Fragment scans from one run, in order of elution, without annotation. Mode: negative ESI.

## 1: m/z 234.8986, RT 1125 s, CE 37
30-100%: [126.905]
10-30%: [72.288, 85.004]
0-10%: [68.881, 69.228, 80.172, 94.424, 94.449, 101.142, 209.360]

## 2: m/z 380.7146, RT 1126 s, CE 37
30-100%: [126.905]
10-30%: [380.715]

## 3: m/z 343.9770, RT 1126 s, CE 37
30-100%: [98.949]
10-30%: [64.527, 97.392, 109.371, 175.399]
0-10%: [50.725, 53.132]

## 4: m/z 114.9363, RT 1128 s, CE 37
30-100%: [114.936]
0-10%: [71.107, 79.186]

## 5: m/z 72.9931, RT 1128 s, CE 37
30-100%: [72.893, 72.993]

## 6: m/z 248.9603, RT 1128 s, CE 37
30-100%: [98.949]
10-30%: [126.905]
0-10%: [112.986]

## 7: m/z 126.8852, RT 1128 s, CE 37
30-100%: [126.905]
0-10%: [127.050]

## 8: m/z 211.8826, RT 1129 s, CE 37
30-100%: [126.905]
0-10%: [61.988, 175.829, 211.883]

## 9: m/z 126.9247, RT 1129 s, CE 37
30-100%: [126.905]

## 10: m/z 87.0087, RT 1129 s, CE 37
30-100%: [50.186, 52.999, 60.149]

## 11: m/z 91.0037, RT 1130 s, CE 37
30-100%: [51.388, 64.648, 71.628, 71.631]

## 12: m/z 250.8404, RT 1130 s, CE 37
30-100%: [100.946]
10-30%: [126.905, 250.840]

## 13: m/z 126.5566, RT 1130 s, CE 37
30-100%: [126.905]
0-10%: [127.049]

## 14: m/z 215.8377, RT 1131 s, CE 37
30-100%: [126.905, 215.838]
0-10%: [53.074, 53.470, 63.338, 71.255, 71.259, 97.255, 147.303, 196.615]

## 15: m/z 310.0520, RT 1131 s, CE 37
30-100%: [102.056, 170.044, 174.077]
10-30%: [126.905, 159.885, 184.059, 271.092]

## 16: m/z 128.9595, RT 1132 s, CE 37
30-100%: [59.712, 72.572, 72.576, 72.587, 73.549, 90.318, 90.893, 107.494, 116.183]

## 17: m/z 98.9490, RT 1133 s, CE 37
30-100%: [98.949]
0-10%: [71.021, 82.954]

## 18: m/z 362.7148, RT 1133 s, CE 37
30-100%: [71.045, 126.905, 362.715]
10-30%: [192.047, 248.254]

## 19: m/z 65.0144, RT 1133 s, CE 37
30-100%: [65.014]
0-10%: [64.007]

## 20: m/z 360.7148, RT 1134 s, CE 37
30-100%: [126.905, 360.715]
0-10%: [88.993, 194.101]

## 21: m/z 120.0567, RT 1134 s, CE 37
30-100%: [120.057]
0-10%: [51.120, 52.248, 52.651, 116.586]

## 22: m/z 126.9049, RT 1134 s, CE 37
30-100%: [126.905]

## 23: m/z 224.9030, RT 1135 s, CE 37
30-100%: [126.905]

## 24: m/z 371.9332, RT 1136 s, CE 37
30-100%: [126.905]

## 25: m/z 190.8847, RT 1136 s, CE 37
30-100%: [190.885]
10-30%: [174.890]

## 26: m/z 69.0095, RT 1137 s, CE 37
30-100%: [69.009]
0-10%: [67.137]

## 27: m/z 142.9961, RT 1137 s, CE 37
30-100%: [75.009]
0-10%: [66.995, 107.019, 116.026, 122.875]

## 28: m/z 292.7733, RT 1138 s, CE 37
30-100%: [126.905, 292.773]

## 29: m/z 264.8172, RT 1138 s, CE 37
30-100%: [98.949, 126.905]
0-10%: [112.986, 264.818]

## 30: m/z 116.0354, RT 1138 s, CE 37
30-100%: [89.015]
0-10%: [88.060, 96.869]

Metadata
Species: Mus musculus
Mass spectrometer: Thermo Q Exactive Plus Orbitrap
Material: primary hepatocytes
Treatment: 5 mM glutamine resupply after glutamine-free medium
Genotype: GLS2 knockout
Time: 60 min after glutamine
Sample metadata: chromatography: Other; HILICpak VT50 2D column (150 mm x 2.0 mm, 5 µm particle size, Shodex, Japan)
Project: GLS2KO vs WT mouse hepatocytes
Accession: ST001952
